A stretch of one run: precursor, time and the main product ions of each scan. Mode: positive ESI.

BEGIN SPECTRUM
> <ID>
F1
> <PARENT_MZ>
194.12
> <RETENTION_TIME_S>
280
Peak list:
194.1173 / 100; 135.0440 / 38; 170.9730 / 25; 141.9703 / 13; 142.9784 / 7; 136.1119 / 5
107.0495 / 5; 156.9569 / 2; 147.9568 / 2; 152.9627 / 1; 153.1272 / 1; 180.9454 / 1
END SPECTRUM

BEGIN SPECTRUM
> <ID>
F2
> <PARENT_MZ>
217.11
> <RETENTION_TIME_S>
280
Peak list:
173.0808 / 100; 155.0701 / 99; 111.0443 / 63; 129.0698 / 20; 193.9473 / 18; 129.0546 / 11
147.0803 / 7; 199.0962 / 6; 101.0597 / 6; 130.0318 / 6
END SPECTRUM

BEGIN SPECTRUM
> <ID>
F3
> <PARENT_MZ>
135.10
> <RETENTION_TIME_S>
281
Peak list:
107.0859 / 100; 107.0493 / 43; 105.0697 / 7
END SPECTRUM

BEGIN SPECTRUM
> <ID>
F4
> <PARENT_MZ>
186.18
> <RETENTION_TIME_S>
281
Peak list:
116.1071 / 100; 130.1228 / 20; 169.1263 / 8; 163.2045 / 8
END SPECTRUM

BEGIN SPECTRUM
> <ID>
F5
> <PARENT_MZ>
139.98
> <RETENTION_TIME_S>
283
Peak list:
116.9662 / 100; 139.9820 / 77
END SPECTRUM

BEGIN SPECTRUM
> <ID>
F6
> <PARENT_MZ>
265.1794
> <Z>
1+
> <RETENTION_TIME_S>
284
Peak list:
265.1795 / 100; 209.1168 / 17; 191.1065 / 12; 219.1740 / 8; 135.0442 / 8; 163.1114 / 2
177.0904 / 1; 101.1218 / 1
END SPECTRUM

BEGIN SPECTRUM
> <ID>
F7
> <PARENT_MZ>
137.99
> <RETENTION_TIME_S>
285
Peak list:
114.9709 / 100; 137.9868 / 61
END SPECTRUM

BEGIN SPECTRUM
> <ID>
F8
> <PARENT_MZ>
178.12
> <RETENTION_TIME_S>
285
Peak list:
178.1223 / 100; 119.0493 / 29; 154.9691 / 21; 150.0271 / 4; 172.9518 / 3; 154.9415 / 3
131.8972 / 2
END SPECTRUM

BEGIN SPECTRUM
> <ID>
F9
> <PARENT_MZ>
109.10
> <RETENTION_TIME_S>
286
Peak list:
109.1013 / 100; 109.0651 / 31; 109.0762 / 22
END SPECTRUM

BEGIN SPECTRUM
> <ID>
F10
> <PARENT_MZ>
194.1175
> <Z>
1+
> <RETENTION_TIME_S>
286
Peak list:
194.1173 / 100; 135.0439 / 39; 170.9730 / 24; 141.9701 / 13; 142.9777 / 8; 136.1119 / 7
107.0492 / 3; 118.9544 / 1; 147.9570 / 1; 183.1729 / 1; 156.9586 / 1; 129.9463 / 1
END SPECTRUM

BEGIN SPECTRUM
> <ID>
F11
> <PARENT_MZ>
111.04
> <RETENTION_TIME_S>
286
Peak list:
111.0808 / 100; 111.0443 / 60; 111.0923 / 25
END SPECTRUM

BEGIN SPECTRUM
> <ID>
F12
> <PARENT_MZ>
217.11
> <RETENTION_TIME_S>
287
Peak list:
155.0702 / 100; 173.0808 / 89; 111.0443 / 59; 129.0696 / 29; 193.9476 / 14; 181.1012 / 9
199.0953 / 6; 129.0545 / 6; 101.0602 / 6
END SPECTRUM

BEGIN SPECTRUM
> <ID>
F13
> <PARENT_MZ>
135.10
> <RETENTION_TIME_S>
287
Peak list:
107.0857 / 100; 107.0495 / 37; 105.0701 / 8
END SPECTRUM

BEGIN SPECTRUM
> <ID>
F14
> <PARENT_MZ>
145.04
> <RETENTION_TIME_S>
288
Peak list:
122.0193 / 100; 121.9663 / 67; 103.9559 / 10; 104.0089 / 5
END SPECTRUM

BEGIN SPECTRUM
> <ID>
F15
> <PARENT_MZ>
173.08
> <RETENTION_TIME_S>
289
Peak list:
150.0142 / 100; 173.0786 / 78; 122.0193 / 52; 132.0037 / 37; 149.9404 / 29; 131.9295 / 23
155.0700 / 4; 155.1430 / 3; 106.0204 / 3; 104.0087 / 3; 131.0860 / 3; 131.9687 / 3
109.1018 / 2
END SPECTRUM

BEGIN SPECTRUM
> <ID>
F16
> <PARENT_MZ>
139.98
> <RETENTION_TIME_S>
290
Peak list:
116.9662 / 100; 139.9820 / 67; 111.9687 / 3
END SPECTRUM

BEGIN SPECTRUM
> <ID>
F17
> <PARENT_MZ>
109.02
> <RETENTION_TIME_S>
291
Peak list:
109.1014 / 100; 109.0652 / 31; 109.0764 / 29
END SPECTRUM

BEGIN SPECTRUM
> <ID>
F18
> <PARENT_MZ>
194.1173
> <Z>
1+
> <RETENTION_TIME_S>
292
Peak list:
194.1173 / 100; 135.0441 / 39; 170.9729 / 20; 141.9701 / 10; 142.9779 / 5; 107.0497 / 4
136.1116 / 4; 147.9571 / 2; 152.9623 / 1; 138.8934 / 1
END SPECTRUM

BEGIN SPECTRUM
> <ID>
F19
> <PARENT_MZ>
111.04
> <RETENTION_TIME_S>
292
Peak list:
111.0806 / 100; 111.0443 / 59; 111.0918 / 26; 111.0557 / 8
END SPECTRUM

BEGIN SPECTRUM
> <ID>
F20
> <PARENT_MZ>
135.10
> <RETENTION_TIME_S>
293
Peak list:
107.0858 / 100; 107.0496 / 43; 129.1110 / 6; 120.1217 / 6; 125.1047 / 6
END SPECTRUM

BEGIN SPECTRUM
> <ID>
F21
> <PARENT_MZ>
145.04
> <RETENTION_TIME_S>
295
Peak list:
122.0193 / 100; 121.9663 / 93; 103.9559 / 14; 104.0090 / 5
END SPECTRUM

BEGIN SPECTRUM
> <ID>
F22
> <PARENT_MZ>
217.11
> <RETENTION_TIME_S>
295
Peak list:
173.0806 / 100; 155.0700 / 96; 111.0441 / 59; 129.0699 / 25; 199.0955 / 10; 129.0544 / 8
161.0962 / 8; 101.0598 / 7; 193.9464 / 7; 113.8544 / 4; 159.1194 / 4
END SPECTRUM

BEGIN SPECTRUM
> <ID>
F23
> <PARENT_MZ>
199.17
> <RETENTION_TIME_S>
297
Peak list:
111.1171 / 100; 100.0759 / 52; 106.9924 / 24; 125.0025 / 21; 158.0030 / 20; 145.1215 / 5
180.0528 / 5; 107.0856 / 4
END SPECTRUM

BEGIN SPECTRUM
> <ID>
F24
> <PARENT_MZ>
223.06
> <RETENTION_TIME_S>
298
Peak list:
149.0234 / 100; 176.9803 / 36; 223.0631 / 34; 199.9958 / 31; 177.0543 / 9; 121.0283 / 5
183.8482 / 5
END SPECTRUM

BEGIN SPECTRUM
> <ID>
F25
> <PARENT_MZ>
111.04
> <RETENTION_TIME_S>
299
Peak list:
111.0807 / 100; 111.0443 / 45; 111.0921 / 28; 111.0556 / 11
END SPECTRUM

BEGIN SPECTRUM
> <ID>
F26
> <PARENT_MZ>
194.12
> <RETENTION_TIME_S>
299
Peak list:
194.1172 / 100; 135.0439 / 40; 170.9731 / 24; 141.9699 / 13; 136.1120 / 8; 142.9780 / 5
107.0491 / 2; 152.9625 / 2; 156.9560 / 1; 118.9544 / 1; 170.9143 / 1; 147.9567 / 1
111.9688 / 1; 144.1384 / 1; 119.0412 / 1
END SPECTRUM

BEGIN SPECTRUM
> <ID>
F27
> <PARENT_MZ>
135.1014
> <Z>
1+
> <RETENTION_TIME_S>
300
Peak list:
107.0857 / 100; 107.0495 / 66; 120.0937 / 9; 105.0705 / 8
END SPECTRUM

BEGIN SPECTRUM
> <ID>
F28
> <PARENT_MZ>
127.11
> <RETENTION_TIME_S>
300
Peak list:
109.1013 / 100; 127.1114 / 32; 109.0651 / 18
END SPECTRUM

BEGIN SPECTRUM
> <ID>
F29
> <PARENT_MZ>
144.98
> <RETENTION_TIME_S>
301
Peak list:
122.0193 / 100; 121.9663 / 79; 103.9558 / 13; 104.0091 / 5; 144.9821 / 3
END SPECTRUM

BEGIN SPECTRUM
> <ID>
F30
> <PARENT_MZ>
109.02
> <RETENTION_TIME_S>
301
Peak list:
109.1014 / 100; 109.0765 / 37; 109.0650 / 33
END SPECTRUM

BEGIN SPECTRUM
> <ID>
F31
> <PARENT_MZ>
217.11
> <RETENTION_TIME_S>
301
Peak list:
173.0806 / 100; 155.0702 / 88; 111.0444 / 60; 129.0698 / 19; 193.9480 / 7; 101.0603 / 7
129.0546 / 5; 199.0966 / 4; 179.8894 / 4; 103.9296 / 3; 127.1084 / 3
END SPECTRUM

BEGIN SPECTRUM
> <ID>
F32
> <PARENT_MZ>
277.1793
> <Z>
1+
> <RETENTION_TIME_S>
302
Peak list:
165.0545 / 100; 147.0439 / 59; 203.1061 / 22; 221.1168 / 21; 277.1792 / 9; 259.1688 / 6
235.1696 / 3
END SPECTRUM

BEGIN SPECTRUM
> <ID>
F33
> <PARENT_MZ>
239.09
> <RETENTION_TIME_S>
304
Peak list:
239.0886 / 100; 163.0752 / 10; 105.0338 / 4; 225.2559 / 3; 115.8401 / 3
END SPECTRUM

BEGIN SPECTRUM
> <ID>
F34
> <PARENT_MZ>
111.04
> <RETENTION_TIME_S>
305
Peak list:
111.0805 / 100; 111.0443 / 51; 111.0920 / 40
END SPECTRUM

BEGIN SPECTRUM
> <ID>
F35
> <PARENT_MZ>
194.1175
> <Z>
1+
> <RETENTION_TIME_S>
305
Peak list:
194.1174 / 100; 135.0440 / 39; 170.9727 / 24; 141.9702 / 10; 142.9779 / 7; 136.1117 / 5
107.0491 / 2; 147.9568 / 2; 118.9543 / 2; 149.0588 / 1
END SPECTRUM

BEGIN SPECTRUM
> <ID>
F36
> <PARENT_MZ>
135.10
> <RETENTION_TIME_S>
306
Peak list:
107.0857 / 100; 107.0496 / 40
END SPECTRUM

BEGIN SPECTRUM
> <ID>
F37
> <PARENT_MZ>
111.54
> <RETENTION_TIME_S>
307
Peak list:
111.0806 / 100; 111.0443 / 58; 111.0923 / 18; 111.4794 / 8
END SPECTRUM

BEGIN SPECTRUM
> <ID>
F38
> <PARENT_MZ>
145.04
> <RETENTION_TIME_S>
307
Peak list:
122.0194 / 100; 121.9663 / 86; 103.9558 / 14; 104.0090 / 4
END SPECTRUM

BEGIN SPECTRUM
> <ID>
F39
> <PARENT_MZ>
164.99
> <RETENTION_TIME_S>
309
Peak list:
141.9783 / 100; 118.9632 / 13; 116.9661 / 10; 119.0858 / 7; 137.0598 / 6; 139.9820 / 6
147.0807 / 6; 137.0959 / 5; 109.1012 / 3; 105.0341 / 3; 100.9527 / 2
END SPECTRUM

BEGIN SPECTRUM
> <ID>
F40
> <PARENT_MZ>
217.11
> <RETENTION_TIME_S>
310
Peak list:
155.0702 / 100; 173.0808 / 99; 111.0443 / 69; 129.0700 / 27; 101.0604 / 18; 193.9462 / 7
199.0945 / 7; 129.0549 / 6; 130.0321 / 4
END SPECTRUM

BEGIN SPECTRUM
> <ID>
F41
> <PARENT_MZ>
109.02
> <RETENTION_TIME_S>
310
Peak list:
109.1014 / 100; 109.0652 / 30; 109.0763 / 28
END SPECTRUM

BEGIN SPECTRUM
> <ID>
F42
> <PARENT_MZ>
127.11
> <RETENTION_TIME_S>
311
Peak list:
109.1014 / 100; 127.1119 / 31; 109.0650 / 26; 102.9700 / 5; 116.9356 / 4; 110.8886 / 4
111.0176 / 3
END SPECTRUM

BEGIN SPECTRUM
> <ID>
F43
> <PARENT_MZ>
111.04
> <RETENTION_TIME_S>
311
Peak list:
111.0805 / 100; 111.0445 / 50; 111.0918 / 27
END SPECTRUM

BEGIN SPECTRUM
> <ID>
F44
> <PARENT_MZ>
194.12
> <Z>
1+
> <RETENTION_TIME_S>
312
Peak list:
194.1172 / 100; 135.0440 / 37; 170.9730 / 25; 141.9703 / 16; 142.9783 / 7; 136.1118 / 6
107.0494 / 3; 111.9684 / 2; 174.1273 / 2; 156.9570 / 2; 146.0965 / 2; 147.9572 / 2
152.9630 / 1; 119.9024 / 1
END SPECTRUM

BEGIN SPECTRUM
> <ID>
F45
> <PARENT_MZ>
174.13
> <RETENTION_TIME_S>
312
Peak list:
174.1273 / 100; 146.0962 / 76; 132.0805 / 12; 134.0961 / 10; 118.0650 / 9
END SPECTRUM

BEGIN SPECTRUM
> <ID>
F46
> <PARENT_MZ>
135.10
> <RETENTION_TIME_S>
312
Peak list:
107.0857 / 100; 107.0495 / 52; 105.0704 / 14; 117.8624 / 10
END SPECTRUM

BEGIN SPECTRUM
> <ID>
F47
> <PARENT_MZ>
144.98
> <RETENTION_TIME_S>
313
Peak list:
122.0193 / 100; 121.9663 / 90; 103.9559 / 13; 104.0088 / 5; 144.9819 / 3
END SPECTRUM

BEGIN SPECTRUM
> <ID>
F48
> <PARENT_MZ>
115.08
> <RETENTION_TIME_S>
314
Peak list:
103.2745 / 100
END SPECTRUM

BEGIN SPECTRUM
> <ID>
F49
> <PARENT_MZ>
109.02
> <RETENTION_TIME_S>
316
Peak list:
106.4990 / 100
END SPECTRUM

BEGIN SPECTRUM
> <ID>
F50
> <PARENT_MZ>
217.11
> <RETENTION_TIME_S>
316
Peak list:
155.0699 / 100; 173.0807 / 100; 111.0443 / 70; 129.0699 / 25; 193.9479 / 18; 129.0547 / 9
199.0960 / 8; 130.0319 / 6; 147.0800 / 6; 101.0599 / 6; 110.0362 / 4
END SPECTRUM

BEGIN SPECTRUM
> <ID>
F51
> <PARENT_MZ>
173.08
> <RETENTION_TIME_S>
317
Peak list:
150.0140 / 100; 173.0783 / 90; 122.0193 / 44; 132.0036 / 37; 149.9404 / 33; 131.9298 / 23
111.0444 / 4; 155.0708 / 3; 107.0757 / 3
END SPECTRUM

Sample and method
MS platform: qExactive
Run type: blank
Method: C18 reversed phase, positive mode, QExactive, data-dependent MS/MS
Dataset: Fermentation Festival Samples GNPS
Tags: Fermentation
